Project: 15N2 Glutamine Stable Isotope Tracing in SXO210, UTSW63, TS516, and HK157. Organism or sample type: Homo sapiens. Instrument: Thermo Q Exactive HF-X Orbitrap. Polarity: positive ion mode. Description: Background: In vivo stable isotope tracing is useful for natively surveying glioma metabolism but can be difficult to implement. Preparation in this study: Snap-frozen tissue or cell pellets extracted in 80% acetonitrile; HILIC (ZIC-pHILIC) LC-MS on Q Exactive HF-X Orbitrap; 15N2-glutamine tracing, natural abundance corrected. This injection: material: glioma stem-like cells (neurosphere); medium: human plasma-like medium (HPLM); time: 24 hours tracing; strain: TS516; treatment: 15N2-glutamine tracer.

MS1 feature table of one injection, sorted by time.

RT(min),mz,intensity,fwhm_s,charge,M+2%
6.83,207.998,5.3e4,6,-,-
6.83,200.022,4.5e4,12,-,-
6.83,187.126,4.5e4,22,-,-
6.83,213.159,4.3e4,21,-,-
6.83,128.070,4.1e4,21,-,-
6.83,169.037,3.8e4,25,-,-
6.83,341.016,3.7e4,9,-,-
6.83,167.078,3.7e4,19,-,-
6.83,224.087,3.6e4,11,-,-
6.83,216.867,3.5e4,26,-,-
6.83,760.581,3.5e4,18,-,-
6.83,146.018,3.5e4,19,-,-
6.83,225.042,3.2e4,8,-,-
6.83,302.915,3.1e4,19,-,-
6.83,92.057,2.9e4,12,-,-
6.83,226.987,2.8e4,19,-,-
6.83,93.021,2.8e4,16,-,-
6.83,250.948,2.7e4,12,-,-
6.83,144.895,2.2e4,32,-,-
6.83,81.988,2.2e4,25,-,-
6.83,100.326,2.1e4,8,-,-
6.85,162.099,1.7e5,7,-,-
6.85,184.919,1.7e5,19,-,-
6.85,162.126,1.4e5,3,-,-
6.85,73.076,6.9e4,12,-,-
6.85,97.039,6.1e4,9,-,-
6.85,192.024,5.9e4,6,-,-
6.85,262.110,4.1e4,30,-,-
6.85,244.932,3.8e4,35,-,-
6.85,77.627,2.8e4,13,-,-
6.87,186.995,9.4e4,18,-,-
6.87,201.071,7.0e4,14,-,-
6.87,85.028,4.9e4,12,-,-
6.87,118.065,4.8e4,9,-,-
6.87,118.068,3.7e4,7,-,-
6.87,120.065,3.1e4,8,-,-
6.89,149.023,2.5e5,126,-,-
6.89,242.018,2.0e5,8,-,-
6.89,147.043,1.4e5,7,-,-
6.89,95.049,9.8e4,8,-,-
6.89,264.000,9.8e4,9,-,-
6.89,279.974,6.3e4,8,-,-
6.89,308.047,4.6e4,6,-,-
6.89,369.964,4.5e4,7,-,-
6.89,106.086,4.1e4,7,-,-
6.89,303.992,3.2e4,8,-,-
6.89,279.038,2.5e4,31,-,-
6.91,119.049,1.4e5,9,-,-
6.91,257.992,5.9e4,6,-,-
6.91,248.026,5.1e4,9,-,-
6.91,118.065,4.4e4,7,-,-
6.91,324.020,4.3e4,7,-,-
6.91,103.086,2.7e4,8,-,-
6.91,121.064,2.1e4,7,-,-
6.93,147.076,6.5e4,12,-,-
6.93,299.976,3.0e4,6,-,-
6.95,182.084,5.8e4,6,-,-
6.95,195.122,2.2e4,9,-,-
6.95,90.074,2.2e4,5,-,-
6.97,228.231,3.3e4,46,-,-
6.97,173.091,2.8e4,7,-,-
6.99,159.076,2.2e4,9,-,-
7.05,338.883,5.9e4,27,-,-
7.05,278.902,2.4e4,19,-,-
7.07,126.970,3.1e4,41,-,-
7.07,123.084,2.1e4,24,-,-
7.09,174.033,1.2e5,8,-,-
7.09,123.940,7.4e4,16,-,-
7.09,148.034,3.3e4,7,-,-
7.12,165.050,3.5e5,30,-,-
7.12,214.947,3.3e5,6,-,-
7.12,155.010,3.2e5,5,-,-
7.12,98.984,1.1e5,7,-,-
7.12,176.992,5.8e4,7,-,-
7.12,230.921,5.6e4,6,-,-
7.12,272.905,2.8e4,5,-,-
7.12,172.036,2.6e4,6,-,-
7.12,78.956,2.1e4,9,-,-
7.14,304.898,6.2e4,32,-,-
7.14,336.846,2.7e4,29,-,-
7.14,256.932,2.2e4,5,-,-
7.16,188.102,3.3e4,7,-,-
7.16,195.122,2.2e4,12,-,-
7.18,198.036,2.2e5,5,-,-
7.18,337.966,4.4e4,7,-,-
7.18,380.867,3.4e4,16,-,-
7.18,180.086,3.4e4,22,-,-
7.18,190.071,2.6e4,16,-,-
7.18,116.107,2.1e4,16,-,-
7.20,280.008,2.2e5,8,-,-
7.20,385.127,6.7e4,8,-,-
7.20,172.152,4.3e4,15,-,-
7.20,88.021,3.7e4,11,-,-
7.20,446.074,2.7e4,8,-,-
7.20,432.086,2.7e4,15,-,-
7.20,300.861,2.3e4,19,-,-
7.20,169.133,2.2e4,20,-,-
7.20,336.003,2.2e4,8,-,-
7.22,256.141,2.4e5,6,1,49
7.22,264.034,1.6e5,8,-,-
